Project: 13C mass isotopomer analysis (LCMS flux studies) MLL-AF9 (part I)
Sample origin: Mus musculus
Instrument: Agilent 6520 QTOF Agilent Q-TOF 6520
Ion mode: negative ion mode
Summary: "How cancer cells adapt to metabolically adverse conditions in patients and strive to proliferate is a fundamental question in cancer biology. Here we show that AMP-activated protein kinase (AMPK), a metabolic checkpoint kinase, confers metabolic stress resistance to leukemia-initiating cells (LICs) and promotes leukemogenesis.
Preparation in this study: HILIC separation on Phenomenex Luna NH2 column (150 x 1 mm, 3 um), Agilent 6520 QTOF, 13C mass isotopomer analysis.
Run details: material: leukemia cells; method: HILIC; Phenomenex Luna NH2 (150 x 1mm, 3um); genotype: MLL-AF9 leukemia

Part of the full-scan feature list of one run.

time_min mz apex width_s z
14.04 311.096 7.0e3 8 1
14.06 271.102 7.0e3 9 -
14.06 258.037 6.9e3 6 -
14.12 395.256 1.7e4 10 1
14.12 218.034 1.6e4 13 1
14.14 168.042 6.4e4 13 1
14.14 242.079 9.0e3 24 1
14.19 423.286 6.7e3 10 1
14.24 824.379 1.1e5 7 1
14.24 984.464 1.6e4 8 1
14.26 854.390 1.5e4 8 1
14.29 311.185 7.8e3 6 1
14.29 796.226 7.7e3 10 1
14.29 309.167 7.4e3 8 1
14.29 344.031 7.2e3 16 -
14.31 306.076 1.5e6 14 1
14.31 272.088 6.4e4 14 1
14.31 328.057 6.3e4 17 1
14.31 128.035 1.2e4 15 -
14.31 254.077 8.8e3 17 1
14.31 288.065 8.5e3 17 -
14.31 311.093 7.7e3 19 1
14.31 640.140 6.1e3 9 1
14.32 635.142 2.8e4 11 1
14.32 143.045 1.6e4 15 1
14.32 228.098 9.0e3 16 -
14.32 260.087 6.2e3 8 -
14.34 353.048 4.0e4 8 1
14.34 325.166 6.6e3 13 1
14.34 660.131 6.3e3 7 1
14.41 615.262 6.5e3 8 -
14.42 454.110 2.6e4 10 1
14.44 274.089 7.2e3 16 -
14.47 318.076 2.4e4 17 1
14.47 140.011 9.8e3 12 -
14.49 243.158 7.2e3 5 -
14.51 229.134 1.1e4 6 1
14.52 245.113 2.1e4 10 1
14.52 293.113 8.6e3 7 1
14.57 231.098 1.3e4 6 -
14.57 251.058 6.5e3 9 -
14.57 227.092 6.0e3 7 -
14.59 232.923 7.3e3 24 -
14.61 208.934 6.1e3 24 -
14.62 203.068 9.2e3 4 -
14.64 257.078 9.9e3 7 -
14.66 243.062 1.6e4 6 1
14.67 188.055 4.0e4 7 1
14.67 233.077 8.0e3 8 -
14.69 218.066 6.2e4 7 1
14.69 261.073 1.2e4 8 1
14.69 329.035 8.2e3 7 -
14.71 187.096 1.4e4 9 -
14.72 174.040 1.7e5 6 1
14.72 130.050 3.7e4 6 -
14.72 161.045 2.1e4 6 -
14.72 452.167 6.4e3 7 1
14.74 204.050 8.0e3 6 -
14.77 147.029 1.4e5 6 1
14.77 129.018 4.5e4 6 -
14.77 251.003 7.8e3 6 -
14.77 145.050 6.1e3 4 -
14.77 112.040 6.0e3 8 -
14.84 117.017 3.9e4 9 1
14.84 241.143 5.8e3 10 1
14.89 174.969 5.8e3 10 -
14.91 133.013 4.9e5 13 1
14.91 115.003 1.4e5 13 1
14.91 275.020 1.2e5 9 1
14.91 308.990 5.0e4 9 1
14.91 274.024 2.7e4 9 -
14.91 71.014 2.7e4 13 1
14.91 386.968 1.1e4 9 1
14.96 613.139 3.5e4 9 1
15.01 572.078 7.4e3 9 1
15.02 236.987 2.2e4 20 1
15.04 85.029 1.1e4 9 1
15.06 129.018 3.2e4 9 1
15.06 132.029 6.4e3 8 -
15.09 300.047 6.4e3 8 -
15.11 378.095 8.3e3 9 1
15.12 628.054 4.0e4 8 1
15.12 302.531 8.3e3 9 1
15.14 606.073 5.4e5 8 1
15.14 610.086 3.0e4 8 1
15.14 784.149 8.9e3 8 1
15.14 563.066 8.1e3 7 1
15.19 171.064 2.9e4 7 1
15.19 127.075 1.2e4 7 1
15.19 535.035 1.1e4 7 -
15.21 252.914 1.2e4 11 -
15.21 587.028 1.1e4 9 -
15.22 565.047 1.8e5 8 1
15.22 567.053 1.1e5 8 1
15.22 571.066 9.9e3 8 1
15.22 589.035 6.7e3 10 1
15.24 326.977 8.1e3 9 1
15.26 174.937 3.2e4 8 1
15.26 171.005 3.0e4 9 1
15.27 664.116 6.2e3 8 1
15.29 300.048 8.0e3 8 1
15.31 96.967 7.5e3 17 -
15.31 356.989 6.2e3 10 -
15.32 229.010 4.0e4 7 1
15.32 425.080 1.4e4 8 -
15.34 289.031 2.0e4 8 1
15.34 382.099 1.1e4 10 1
15.36 288.949 3.1e4 7 1
15.36 198.953 8.0e3 7 -
15.36 287.953 7.3e3 7 -
15.39 259.021 4.4e4 10 1
15.39 261.028 2.6e4 9 1
15.44 322.043 7.2e4 7 -
15.44 373.099 4.0e4 7 1
15.44 248.972 2.0e4 198 -
15.46 121.029 2.0e4 7 1
15.46 165.018 1.1e4 7 1
15.49 380.986 9.1e3 9 -
15.51 323.028 2.4e5 8 1
15.51 401.005 2.1e4 8 1
15.51 647.064 1.4e4 6 1
15.51 326.037 1.0e4 8 -
15.51 478.982 8.7e3 7 1
15.51 382.989 8.4e3 8 1
15.51 327.040 8.0e3 8 -
15.54 670.091 3.0e4 6 1
15.56 112.936 8.0e3 7 -
15.56 210.999 5.9e3 11 1
15.57 346.055 5.3e5 9 1
15.57 693.118 4.7e4 8 1
15.57 424.032 2.2e4 8 1
15.57 349.064 1.2e4 9 -
15.57 715.100 9.7e3 7 1
15.57 350.068 8.8e3 10 1
15.57 502.009 8.0e3 8 1
15.59 404.013 2.5e4 10 1
15.64 236.022 2.1e4 7 -
15.64 266.032 1.1e4 10 1
15.71 441.131 7.7e3 23 1
15.72 129.018 8.2e3 9 -
15.74 250.037 3.7e4 9 1
15.76 588.074 9.1e3 8 1
15.79 232.923 1.3e4 26 -
15.79 208.933 9.8e3 21 -
15.81 258.920 1.3e4 42 -
15.81 604.068 1.1e4 8 1
15.81 606.075 6.9e3 8 1
15.87 611.144 1.6e5 9 1
15.87 633.126 1.8e4 9 1
15.87 305.067 1.3e4 10 2
15.91 154.946 8.5e3 64 -
15.99 263.004 5.9e3 28 -
16.01 312.891 1.4e4 23 -
16.02 558.063 8.6e3 36 -
16.04 294.880 7.5e3 18 -
16.04 356.841 6.8e3 14 -
16.06 314.884 2.6e4 14 -
16.06 296.869 1.7e4 14 -
16.06 252.923 1.4e4 22 1
16.06 374.846 1.3e4 14 1
16.06 434.816 9.1e3 14 -
16.06 334.878 8.5e3 12 1
16.07 236.902 2.5e4 15 -
16.07 216.927 1.9e4 17 -
16.07 176.936 1.5e4 16 -
16.07 198.917 7.5e3 19 -
16.07 156.934 6.2e3 21 -
16.09 234.912 3.0e4 21 -
16.09 194.944 1.4e4 14 -
16.11 174.946 5.3e4 23 -
16.11 134.893 2.2e4 13 -
16.11 254.913 1.7e4 16 -
16.11 194.905 9.3e3 13 -
16.27 379.048 3.7e4 9 2
16.27 261.071 1.1e4 10 1
16.29 380.047 6.3e3 11 2
16.31 247.055 2.2e4 8 1
16.31 229.045 1.0e4 8 1
16.32 771.284 1.0e4 9 1
16.36 303.083 1.5e4 8 1
16.39 289.067 4.2e4 8 1
16.39 271.057 2.6e4 8 -
16.41 362.050 1.1e5 8 1
16.54 205.035 9.0e3 12 1
16.59 347.039 5.4e4 9 1
16.59 372.969 2.0e4 16 1
16.59 173.005 8.9e3 15 -
16.61 294.993 8.5e4 14 -
16.61 293.996 2.0e4 13 -
16.61 129.019 1.5e4 11 1
16.61 296.998 1.5e4 13 1
16.61 411.077 7.9e3 13 1
16.61 112.012 6.5e3 11 -
16.62 191.019 3.7e5 11 1
16.62 111.008 3.2e4 11 -
16.62 147.029 6.0e3 12 -
16.64 204.033 1.3e4 13 -
16.64 126.055 6.4e3 14 1
16.66 295.996 1.5e4 13 -
16.66 248.023 9.6e3 14 -
